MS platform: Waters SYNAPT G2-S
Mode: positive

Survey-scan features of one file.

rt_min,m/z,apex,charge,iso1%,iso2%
0.14,141.114,3.7e2,-,-,-
0.16,121.028,5.8e2,-,-,-
0.16,96.056,4.4e2,-,-,-
0.17,171.100,3.0e2,-,-,-
0.23,381.176,5.5e2,-,-,-
0.23,184.885,5.0e2,-,-,-
0.24,515.411,3.2e2,-,-,-
0.26,191.090,4.6e2,-,-,-
0.31,106.004,8.4e3,-,-,-
0.31,104.009,7.2e3,-,-,-
0.31,181.986,4.9e3,-,-,-
0.31,140.960,3.8e3,-,-,-
0.31,270.917,1.3e3,-,-,-
0.33,214.917,8.2e3,-,-,-
0.33,158.096,7.8e3,-,-,-
0.33,229.141,6.2e3,-,-,-
0.33,147.031,3.9e3,-,-,-
0.33,307.096,3.8e3,-,-,-
0.33,594.369,3.2e3,1,38,-
0.33,550.342,3.1e3,1,45,-
0.33,489.289,3.1e3,-,-,-
0.33,194.935,3.0e3,-,-,-
0.33,445.264,2.9e3,-,-,-
0.33,192.940,2.7e3,-,-,-
0.33,506.316,2.4e3,-,-,-
0.33,219.047,2.2e3,-,-,-
0.33,533.316,2.1e3,-,-,-
0.33,244.918,2.1e3,-,-,-
0.33,399.122,2.0e3,-,-,-
0.33,145.035,1.7e3,-,-,-
0.33,146.998,1.6e3,-,-,-
0.33,170.928,1.6e3,-,-,-
0.33,555.297,1.3e3,-,-,-
0.33,209.981,1.3e3,-,-,-
0.33,383.128,1.2e3,-,-,-
0.33,142.098,1.1e3,-,-,-
0.33,103.956,1.1e3,-,-,-
0.33,621.368,1.1e3,-,-,-
0.33,599.324,1.0e3,-,-,-
0.33,124.015,9.3e2,-,-,-
0.36,230.889,7.0e3,-,-,-
0.36,473.264,4.2e3,-,-,-
0.36,722.504,3.0e3,-,-,-
0.36,246.862,2.9e3,-,-,-
0.36,353.241,2.8e3,-,-,-
0.36,443.267,2.5e3,-,-,-
0.36,285.094,2.5e3,-,-,-
0.36,208.169,2.3e3,-,-,-
0.36,121.028,2.2e3,-,-,-
0.36,638.394,2.2e3,1,58,-
0.36,133.086,2.1e3,-,-,-
0.36,186.900,2.1e3,-,-,-
0.36,371.227,2.0e3,-,-,-
0.36,316.929,2.0e3,-,-,-
0.36,502.373,2.0e3,-,-,-
0.36,441.320,1.9e3,-,-,-
0.36,678.475,1.9e3,-,-,-
0.36,156.889,1.9e3,-,-,-
0.36,593.439,1.8e3,2,58,-
0.36,284.331,1.8e3,-,-,-
0.36,511.271,1.8e3,-,-,-
0.36,637.465,1.7e3,2,70,-
0.36,365.277,1.7e3,-,-,-
0.36,240.884,1.6e3,-,-,-
0.36,423.218,1.5e3,-,-,-
0.36,459.279,1.5e3,-,-,-
0.36,549.412,1.5e3,-,-,-
0.36,208.912,1.5e3,-,-,-
0.36,220.934,1.5e3,-,-,-
0.36,565.355,1.4e3,-,-,-
0.36,304.283,1.4e3,-,-,-
0.36,520.331,1.4e3,-,-,-
0.36,681.492,1.4e3,2,63,-
0.36,476.305,1.3e3,-,-,-
0.36,141.959,1.3e3,-,-,-
0.36,596.198,1.3e3,-,-,-
0.36,282.138,1.2e3,-,-,-
0.36,308.294,1.2e3,-,-,-
0.36,391.210,1.2e3,-,-,-
0.36,185.138,1.2e3,-,-,-
0.36,682.423,1.1e3,-,-,-
0.36,266.151,1.0e3,-,-,-
0.36,848.514,1.0e3,-,-,-
0.36,379.193,9.8e2,-,-,-
0.36,703.502,9.4e2,-,-,-
0.36,293.108,9.0e2,-,-,-
0.36,225.111,8.9e2,-,-,-
0.36,766.529,8.7e2,-,-,-
0.38,323.214,2.6e5,1,23,6
0.38,191.118,1.3e5,1,12,1
0.38,345.196,4.2e4,1,25,7
0.38,288.289,2.1e4,1,20,-
0.38,415.211,1.7e4,1,31,-
0.38,337.230,1.7e4,1,27,10
0.38,244.263,1.4e4,1,20,-
0.38,149.023,1.4e4,1,14,-
0.38,340.354,1.3e4,1,21,-
0.38,250.177,1.1e4,1,16,-
0.38,309.199,9.4e3,1,26,-
0.38,360.323,9.1e3,1,28,-
0.38,316.320,9.0e3,1,20,-
0.38,336.325,8.3e3,1,26,-
0.38,119.086,8.2e3,-,-,-
0.38,263.081,8.0e3,1,30,-
0.38,205.133,6.9e3,-,-,-
0.38,332.331,6.9e3,1,23,-
0.38,331.259,6.4e3,1,27,-
0.38,304.300,6.2e3,-,-,-
0.38,272.294,6.2e3,-,-,-
0.38,368.424,5.9e3,1,32,-
0.38,177.102,5.9e3,-,-,-
0.38,105.045,5.8e3,-,-,-
0.38,381.297,5.8e3,1,24,-
0.38,352.320,5.6e3,1,31,-
0.38,266.172,5.4e3,1,18,-
0.38,376.317,5.3e3,1,28,-
0.38,374.302,5.2e3,1,27,-
0.38,516.242,4.8e3,1,54,-
0.38,217.104,4.5e3,-,-,-
0.38,295.193,4.5e3,-,-,-
0.38,310.310,4.4e3,1,33,-
0.38,307.183,4.2e3,1,34,-
0.38,392.312,3.9e3,1,39,-
0.38,362.302,3.9e3,1,36,-
0.38,422.293,3.9e3,1,36,-
0.38,361.170,3.9e3,-,-,-
0.38,298.346,3.7e3,-,-,-
0.38,312.325,3.6e3,1,29,-
0.38,505.182,3.4e3,-,-,-
0.38,390.276,3.3e3,1,37,-
0.38,395.206,3.3e3,1,26,-
0.38,359.212,3.2e3,-,-,-
0.38,163.148,3.2e3,-,-,-
0.38,839.287,3.2e3,1,60,-
0.38,226.180,3.1e3,-,-,-
0.38,175.148,3.1e3,-,-,-
0.38,823.313,3.1e3,1,45,-
0.38,430.388,3.0e3,1,40,-
0.38,406.292,2.9e3,-,-,-
0.38,180.174,2.9e3,-,-,-
0.38,198.185,2.9e3,-,-,-
0.38,353.265,2.9e3,-,-,-
0.38,311.166,2.8e3,-,-,-
0.38,424.281,2.8e3,-,-,-
0.38,721.504,2.8e3,-,-,-
0.38,352.193,2.8e3,-,-,-
0.38,440.211,2.7e3,1,43,-
0.38,392.291,2.6e3,-,-,-
0.38,438.265,2.6e3,-,-,-
0.38,335.293,2.5e3,-,-,-
0.38,402.357,2.5e3,-,-,-
0.38,326.377,2.5e3,-,-,-
0.38,590.426,2.4e3,-,-,-
0.38,390.297,2.4e3,-,-,-
0.38,408.286,2.3e3,-,-,-
0.38,372.242,2.3e3,-,-,-
0.38,360.361,2.2e3,-,-,-
0.38,279.155,2.2e3,-,-,-
0.38,297.178,2.2e3,-,-,-
0.38,460.269,2.1e3,-,-,-
0.38,193.158,2.1e3,-,-,-
0.38,467.245,2.1e3,-,-,-
0.38,242.211,2.0e3,-,-,-
0.38,659.478,2.0e3,2,58,-
0.38,167.994,2.0e3,-,-,-
0.38,275.196,2.0e3,-,-,-
0.38,163.039,2.0e3,-,-,-
0.38,354.335,2.0e3,-,-,-
0.38,381.250,1.9e3,-,-,-
0.38,615.452,1.9e3,-,-,-
0.38,369.384,1.9e3,-,-,-
0.38,123.055,1.9e3,-,-,-
0.38,237.148,1.8e3,-,-,-
0.38,347.230,1.8e3,-,-,-
0.38,296.294,1.8e3,-,-,-
0.38,95.086,1.8e3,-,-,-
0.38,340.393,1.8e3,-,-,-
0.38,546.399,1.8e3,-,-,-
0.38,571.425,1.7e3,-,-,-
0.38,105.070,1.7e3,-,-,-
0.38,422.265,1.7e3,-,-,-
0.38,637.302,1.7e3,-,-,-
0.38,634.449,1.7e3,1,58,-
0.38,327.200,1.7e3,-,-,-
0.38,218.153,1.7e3,-,-,-
0.38,484.254,1.6e3,-,-,-
0.38,406.271,1.6e3,-,-,-
0.38,228.268,1.6e3,-,-,-
0.38,139.988,1.6e3,-,-,-
0.38,131.085,1.6e3,-,-,-
0.38,179.063,1.6e3,-,-,-
0.38,210.185,1.6e3,-,-,-
0.38,358.979,1.5e3,-,-,-
0.38,228.196,1.5e3,-,-,-
0.38,351.246,1.5e3,-,-,-
0.38,209.153,1.5e3,-,-,-
0.38,370.269,1.5e3,-,-,-
0.38,342.238,1.5e3,-,-,-
0.38,334.309,1.5e3,-,-,-
0.38,540.438,1.5e3,-,-,-
